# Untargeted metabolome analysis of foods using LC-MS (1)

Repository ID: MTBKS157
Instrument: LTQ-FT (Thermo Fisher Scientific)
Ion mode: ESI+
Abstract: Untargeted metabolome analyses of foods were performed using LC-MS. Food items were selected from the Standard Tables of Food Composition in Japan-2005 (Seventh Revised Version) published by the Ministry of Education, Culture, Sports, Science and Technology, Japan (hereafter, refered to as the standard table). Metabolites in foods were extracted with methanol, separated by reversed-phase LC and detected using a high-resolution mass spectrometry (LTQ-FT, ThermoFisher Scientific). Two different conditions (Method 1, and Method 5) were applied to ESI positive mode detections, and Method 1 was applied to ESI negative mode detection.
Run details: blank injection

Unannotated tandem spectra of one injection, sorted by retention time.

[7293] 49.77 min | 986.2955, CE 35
strong (>30%): 548.105 754.540 810.777 863.416 909.759 940.033 942.909 943.718 960.380 969.398

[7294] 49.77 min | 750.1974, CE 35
strong (>30%): 597.653 711.135

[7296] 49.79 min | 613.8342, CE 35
strong (>30%): 278.878 455.189 483.149 505.303 534.549 567.247 572.121 595.697
medium (5-30%): 594.766 597.432

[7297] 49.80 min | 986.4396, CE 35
strong (>30%): 971.256
medium (5-30%): 960.895

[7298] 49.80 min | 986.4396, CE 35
strong (>30%): 676.457 792.101 897.322 916.726 953.127 969.438
medium (5-30%): 443.412 843.869 950.465 973.926

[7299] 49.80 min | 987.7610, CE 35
strong (>30%): 536.139 635.393 895.497 932.154 984.292

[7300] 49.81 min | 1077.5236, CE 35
strong (>30%): 509.908 562.976 792.271 1022.239
medium (5-30%): 632.451 992.887 1012.713

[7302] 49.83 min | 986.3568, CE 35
strong (>30%): 793.449 820.605 826.011 968.541
medium (5-30%): 354.173 611.304 898.147 933.783 969.298

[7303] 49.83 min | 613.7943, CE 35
strong (>30%): 479.491 528.895 566.937 569.588 575.092 577.200 585.208 595.168 595.928
medium (5-30%): 309.045

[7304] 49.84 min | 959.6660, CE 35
strong (>30%): 929.541

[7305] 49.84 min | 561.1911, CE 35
strong (>30%): 531.978
medium (5-30%): 219.080 371.187 515.196

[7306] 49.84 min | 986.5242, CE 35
strong (>30%): 788.396 864.195 883.890 970.459
medium (5-30%): 386.309 441.248 643.191 792.984 869.338 917.695

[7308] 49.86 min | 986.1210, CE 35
strong (>30%): 628.880 783.779 825.456 871.991
medium (5-30%): 484.093 742.669 811.780 818.468 900.901 921.181

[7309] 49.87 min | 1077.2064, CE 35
strong (>30%): 944.393
medium (5-30%): 421.233

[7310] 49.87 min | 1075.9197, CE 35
strong (>30%): 900.092 1015.356
medium (5-30%): 300.846 441.308 813.008 901.336 988.152 1034.772 1038.053

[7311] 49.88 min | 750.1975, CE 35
strong (>30%): 572.948 601.301 666.771 714.221 724.822
medium (5-30%): 464.189 606.919 661.604 734.550

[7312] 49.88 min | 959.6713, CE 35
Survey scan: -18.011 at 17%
strong (>30%): 446.829 853.914

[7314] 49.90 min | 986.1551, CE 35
strong (>30%): 900.867
medium (5-30%): 610.552 648.634 816.504 904.199 907.409 922.451 967.715 968.836 973.142

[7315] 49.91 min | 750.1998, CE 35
strong (>30%): 416.064 678.975 730.581
medium (5-30%): 635.688 710.892

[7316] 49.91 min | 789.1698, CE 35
strong (>30%): 448.276 709.585 711.643 780.478
medium (5-30%): 398.728 604.965 662.853 716.784 726.708 736.015

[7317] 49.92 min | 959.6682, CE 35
strong (>30%): 672.624 937.939 941.458

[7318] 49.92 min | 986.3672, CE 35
strong (>30%): 647.961 672.528 947.935 962.363
medium (5-30%): 462.040 713.641 725.537 864.752 899.000 968.937

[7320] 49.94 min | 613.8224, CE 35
strong (>30%): 571.997 578.244

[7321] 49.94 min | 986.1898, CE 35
strong (>30%): 965.515
medium (5-30%): 487.963 687.243 762.729 958.692 967.764 974.457
weak (<5%): 898.817

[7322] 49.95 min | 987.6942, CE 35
strong (>30%): 548.352 609.949 677.953 778.801 922.233 941.452 971.174 972.695

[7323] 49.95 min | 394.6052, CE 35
strong (>30%): 376.242 377.187
medium (5-30%): 151.086 217.168 334.385 349.343 353.006 357.960 372.334 373.371

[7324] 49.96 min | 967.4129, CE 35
strong (>30%): 852.808 869.931

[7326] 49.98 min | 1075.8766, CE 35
strong (>30%): 1013.085 1018.749 1052.947 1054.632
medium (5-30%): 688.195

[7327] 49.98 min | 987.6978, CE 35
strong (>30%): 489.427 671.315 765.188 968.727 978.472
medium (5-30%): 863.451

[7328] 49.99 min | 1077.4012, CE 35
strong (>30%): 429.257 853.716 964.879 1015.130 1025.205 1061.618
medium (5-30%): 961.452

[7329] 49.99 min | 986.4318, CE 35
strong (>30%): 695.495 704.587 719.701 891.443 924.901 949.817 957.806 964.500 966.258
medium (5-30%): 671.385

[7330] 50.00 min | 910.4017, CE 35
strong (>30%): 289.222 760.216 868.873

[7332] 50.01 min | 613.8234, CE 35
strong (>30%): 539.240 562.407 577.179 590.644
medium (5-30%): 447.026 510.994 584.969 595.201

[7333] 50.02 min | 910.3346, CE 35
strong (>30%): 573.928 682.381 812.171 825.677 882.596
medium (5-30%): 469.748

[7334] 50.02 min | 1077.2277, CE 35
strong (>30%): 650.573 1012.802 1014.744 1055.969 1059.433
medium (5-30%): 302.288 687.629 793.250 865.651 872.183

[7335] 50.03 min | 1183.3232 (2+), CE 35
strong (>30%): 1924.462 1947.982 1990.571 1992.645
medium (5-30%): 1234.458 1786.266 1862.526 1978.823 1997.972 1998.851

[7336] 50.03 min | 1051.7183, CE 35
strong (>30%): 474.436 846.633 941.549 1025.594 1034.270

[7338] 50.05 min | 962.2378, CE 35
strong (>30%): 904.323 943.493
medium (5-30%): 363.357

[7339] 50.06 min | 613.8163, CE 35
strong (>30%): 294.095 363.856 434.218 457.321 473.091 578.906 594.908 597.074

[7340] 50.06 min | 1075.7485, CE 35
strong (>30%): 620.822 981.199

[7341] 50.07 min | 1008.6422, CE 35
strong (>30%): 408.900 776.017 938.648 967.481 971.735
medium (5-30%): 804.109 848.444

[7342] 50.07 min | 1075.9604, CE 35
strong (>30%): 1035.009

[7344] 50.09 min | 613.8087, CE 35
strong (>30%): 313.036 381.790 429.869 503.308 514.984 523.625 555.964 569.825 595.147 596.288

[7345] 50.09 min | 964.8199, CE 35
strong (>30%): 412.302 730.635 776.512 934.287 935.465 946.148
medium (5-30%): 844.582 898.613 906.643 928.753

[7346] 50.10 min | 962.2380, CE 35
strong (>30%): 855.732
medium (5-30%): 286.574 895.509

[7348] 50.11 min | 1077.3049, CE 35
strong (>30%): 513.775 938.246 956.952 979.064 1040.921
medium (5-30%): 892.095

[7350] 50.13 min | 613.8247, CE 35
strong (>30%): 376.984 531.159 591.513 595.495
medium (5-30%): 541.586 554.604 570.113

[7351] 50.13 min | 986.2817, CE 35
strong (>30%): 754.063 856.351 916.350 939.805 941.539 943.370 956.410
medium (5-30%): 417.070 498.836 945.933

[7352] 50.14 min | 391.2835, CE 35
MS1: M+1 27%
strong (>30%): 148.852 166.974 168.030 260.760 278.970 374.054
medium (5-30%): 136.825 279.906 364.080 375.228

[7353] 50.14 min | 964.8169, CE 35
strong (>30%): 614.775 930.239
medium (5-30%): 658.133 863.502 931.854

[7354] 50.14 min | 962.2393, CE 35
strong (>30%): 324.325 916.654
medium (5-30%): 383.989

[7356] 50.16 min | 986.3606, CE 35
strong (>30%): 914.345
medium (5-30%): 823.595 895.398 924.675 968.166

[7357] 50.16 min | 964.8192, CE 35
strong (>30%): 896.007

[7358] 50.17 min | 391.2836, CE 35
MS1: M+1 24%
strong (>30%): 148.988 150.013 166.974 280.233
medium (5-30%): 328.876 343.243 347.254 351.075 356.888 375.339

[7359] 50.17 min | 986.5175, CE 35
strong (>30%): 743.563 754.629 850.241 967.884
medium (5-30%): 493.276 842.312 898.750

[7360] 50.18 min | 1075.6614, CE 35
strong (>30%): 742.559 1036.549 1057.893 1067.099
medium (5-30%): 948.203

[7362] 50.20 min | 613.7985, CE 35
strong (>30%): 473.210 547.287 592.688 595.003 595.727
medium (5-30%): 397.049 481.699 550.175 596.546 602.503

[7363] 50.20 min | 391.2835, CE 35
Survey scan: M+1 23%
strong (>30%): 148.923 150.033 167.154 261.107 279.186 280.101 357.143 374.674
medium (5-30%): 167.929 351.187

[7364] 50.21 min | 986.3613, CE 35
strong (>30%): 825.964 885.912 942.446 951.167 956.701 969.623
medium (5-30%): 743.895 770.215 943.493 971.447

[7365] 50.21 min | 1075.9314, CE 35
strong (>30%): 610.370

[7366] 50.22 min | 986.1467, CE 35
strong (>30%): 624.311 750.536 843.158 949.812 967.841 972.584 981.814
medium (5-30%): 510.759

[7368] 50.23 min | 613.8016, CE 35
strong (>30%): 229.054 315.871 441.420 500.979 566.299 569.149 577.130 592.830 596.372
medium (5-30%): 571.969

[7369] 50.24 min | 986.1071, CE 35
strong (>30%): 785.241 825.457 865.152 898.125 942.591
medium (5-30%): 931.206 941.340 950.746
weak (<5%): 547.519 553.793

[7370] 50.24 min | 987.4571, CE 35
strong (>30%): 870.963
medium (5-30%): 831.112

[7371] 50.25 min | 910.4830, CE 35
strong (>30%): 561.777 678.255 709.935 846.743 864.068 879.774
medium (5-30%): 391.681 650.472

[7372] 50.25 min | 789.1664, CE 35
strong (>30%): 730.080 732.997 771.256
medium (5-30%): 637.135 697.020 764.949 770.366

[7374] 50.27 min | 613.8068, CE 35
strong (>30%): 340.735 369.327 455.177 597.199
medium (5-30%): 382.058 567.291 568.129

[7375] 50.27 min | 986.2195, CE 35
strong (>30%): 315.784 924.676 932.394

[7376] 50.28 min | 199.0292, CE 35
strong (>30%): 157.896 181.134
medium (5-30%): 81.008 83.007 95.031 97.059 99.983 107.035 111.088 163.092

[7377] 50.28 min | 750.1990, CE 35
strong (>30%): 615.466 696.029

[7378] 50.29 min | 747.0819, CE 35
strong (>30%): 437.055 530.541 633.131 674.713 716.289 729.172
medium (5-30%): 683.665 730.359

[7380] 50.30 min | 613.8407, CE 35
strong (>30%): 200.079 239.998 399.257 415.385 417.269 451.361 552.325 554.911 585.012 590.152

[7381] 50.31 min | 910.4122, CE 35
strong (>30%): 796.271 853.959 856.164 864.255 865.249 874.090

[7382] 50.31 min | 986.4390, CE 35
strong (>30%): 731.072
medium (5-30%): 635.573 735.925 749.070 890.933 940.188
weak (<5%): 576.332

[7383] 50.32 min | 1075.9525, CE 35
strong (>30%): 799.452

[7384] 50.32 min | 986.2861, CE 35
strong (>30%): 497.859 875.785
medium (5-30%): 769.746 923.769 968.505

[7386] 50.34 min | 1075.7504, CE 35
strong (>30%): 949.543 966.498 1053.423

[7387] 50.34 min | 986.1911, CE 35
strong (>30%): 742.929 743.618 754.080 791.940 959.828 962.589 967.978
medium (5-30%): 731.873 927.186 967.377

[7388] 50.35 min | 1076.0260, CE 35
strong (>30%): 1056.005 1057.809
medium (5-30%): 678.024 1017.965 1035.780 1036.428

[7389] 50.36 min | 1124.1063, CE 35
strong (>30%): 689.416 891.339 920.064 992.398 1044.921 1049.225 1096.778 1117.178

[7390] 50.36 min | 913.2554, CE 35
strong (>30%): 885.266 892.939
medium (5-30%): 742.634 877.066 886.576 894.761 904.056

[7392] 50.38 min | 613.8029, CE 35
strong (>30%): 592.078 595.886
medium (5-30%): 297.014 309.161 321.381 380.245 397.175 540.809 569.051 599.227

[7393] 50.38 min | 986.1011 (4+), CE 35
strong (>30%): 1920.244 1978.491
medium (5-30%): 1013.110 1911.661 1934.329 1943.907 1946.862 1957.124 1982.064 1999.245

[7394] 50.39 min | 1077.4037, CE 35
strong (>30%): 621.446 890.206 951.081 1055.630

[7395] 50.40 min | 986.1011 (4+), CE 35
strong (>30%): 1986.879 1994.689 1995.448
medium (5-30%): 1966.245 1969.490 1974.078 1975.884 1990.792 1993.181 1999.809

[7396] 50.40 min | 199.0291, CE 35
strong (>30%): 157.976 181.027
medium (5-30%): 68.917 80.904 96.889 100.005 106.955 110.938 114.128 121.039

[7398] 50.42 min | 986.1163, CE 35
strong (>30%): 941.835 959.260 968.212
medium (5-30%): 616.775 863.799 868.582 924.452 944.389 958.268 964.823

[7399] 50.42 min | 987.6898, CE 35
strong (>30%): 890.203 941.433 970.970
medium (5-30%): 379.724 615.140 829.790 892.911 894.451 950.773 969.511

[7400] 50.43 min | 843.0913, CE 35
strong (>30%): 829.043
medium (5-30%): 511.907 673.120 674.851 707.016 824.133 825.194

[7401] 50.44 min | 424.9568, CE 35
strong (>30%): 162.959 360.658 379.206 407.401
medium (5-30%): 265.182 389.188 406.228

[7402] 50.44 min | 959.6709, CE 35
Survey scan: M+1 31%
strong (>30%): 268.885 777.342 942.938

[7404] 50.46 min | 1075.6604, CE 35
strong (>30%): 700.964

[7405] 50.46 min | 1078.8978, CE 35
strong (>30%): 348.126 791.370 1052.375
medium (5-30%): 363.257 384.306 450.234 814.540 943.051

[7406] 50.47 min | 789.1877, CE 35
strong (>30%): 603.957 654.522 689.354 742.918 771.441
medium (5-30%): 686.819 693.134 747.891

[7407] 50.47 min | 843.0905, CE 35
strong (>30%): 691.532 796.559 825.038
medium (5-30%): 797.180

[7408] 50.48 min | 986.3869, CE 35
strong (>30%): 754.446 918.496 964.425
medium (5-30%): 735.553 807.726 826.290 850.565 892.235 898.836 959.451

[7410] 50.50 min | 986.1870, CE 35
strong (>30%): 941.171 941.995 943.245
medium (5-30%): 731.766 737.737 752.894 899.073 944.394
weak (<5%): 939.702

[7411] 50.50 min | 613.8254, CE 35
strong (>30%): 177.081 350.169 594.952 602.940
medium (5-30%): 529.807

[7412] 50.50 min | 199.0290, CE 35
strong (>30%): 157.845 181.141
medium (5-30%): 83.006 93.884 99.975 111.076 121.013 125.164 139.033 162.954

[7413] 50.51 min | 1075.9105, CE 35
strong (>30%): 601.837
medium (5-30%): 735.721 989.838

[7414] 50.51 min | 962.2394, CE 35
strong (>30%): 914.015 918.035
medium (5-30%): 711.868 831.909

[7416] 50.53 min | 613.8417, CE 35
strong (>30%): 354.098 381.074 506.349 555.390 569.565 597.760
medium (5-30%): 221.208

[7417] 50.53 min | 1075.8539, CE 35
strong (>30%): 899.179 903.701 1032.378 1057.894

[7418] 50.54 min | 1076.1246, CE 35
strong (>30%): 1034.924
medium (5-30%): 306.038 547.933 668.756 980.037 1032.917 1043.352

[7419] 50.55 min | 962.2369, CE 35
strong (>30%): 566.198 944.079
medium (5-30%): 942.680

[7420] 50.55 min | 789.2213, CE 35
strong (>30%): 374.404 507.255 640.788 652.954

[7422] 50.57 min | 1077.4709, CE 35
strong (>30%): 750.514 902.778 904.499 926.434 1048.276 1049.018
medium (5-30%): 699.060 898.718 1032.511 1046.627

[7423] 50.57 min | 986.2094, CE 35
strong (>30%): 855.724 912.747 966.262 968.041
medium (5-30%): 453.198 754.091 809.612 863.677 943.542 969.094

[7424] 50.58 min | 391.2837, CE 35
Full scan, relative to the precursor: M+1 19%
strong (>30%): 149.012 150.069 279.047 279.987 343.145 374.061 375.029
medium (5-30%): 167.946 329.351 356.959

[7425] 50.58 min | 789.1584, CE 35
strong (>30%): 308.515 686.435 770.789

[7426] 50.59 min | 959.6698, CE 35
strong (>30%): 942.047 949.599 951.059
medium (5-30%): 778.641 941.403

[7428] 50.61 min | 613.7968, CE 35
strong (>30%): 213.218 356.772 549.030 550.753 560.466 567.520 578.148 586.100 595.852 596.899

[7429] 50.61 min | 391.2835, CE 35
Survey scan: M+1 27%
strong (>30%): 148.954 150.025 279.087 280.079
medium (5-30%): 166.992 325.162 356.808 363.127 374.099 375.010

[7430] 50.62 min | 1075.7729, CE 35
strong (>30%): 345.699 510.499 714.857 778.728 907.983 964.157 965.396

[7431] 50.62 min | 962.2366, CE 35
strong (>30%): 321.899 836.140 890.753

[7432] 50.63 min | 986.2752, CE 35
strong (>30%): 583.493 624.129 639.120 732.979 812.743 887.959 908.145 913.549 966.032 976.970

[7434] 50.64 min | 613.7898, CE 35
strong (>30%): 504.811 515.666
medium (5-30%): 324.756 336.952 415.122 435.449 455.380 556.976 577.532 596.293

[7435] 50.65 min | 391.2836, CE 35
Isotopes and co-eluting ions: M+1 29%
strong (>30%): 148.891 149.925 166.859 278.878 280.060 374.236
medium (5-30%): 325.139 343.029 349.196 356.791
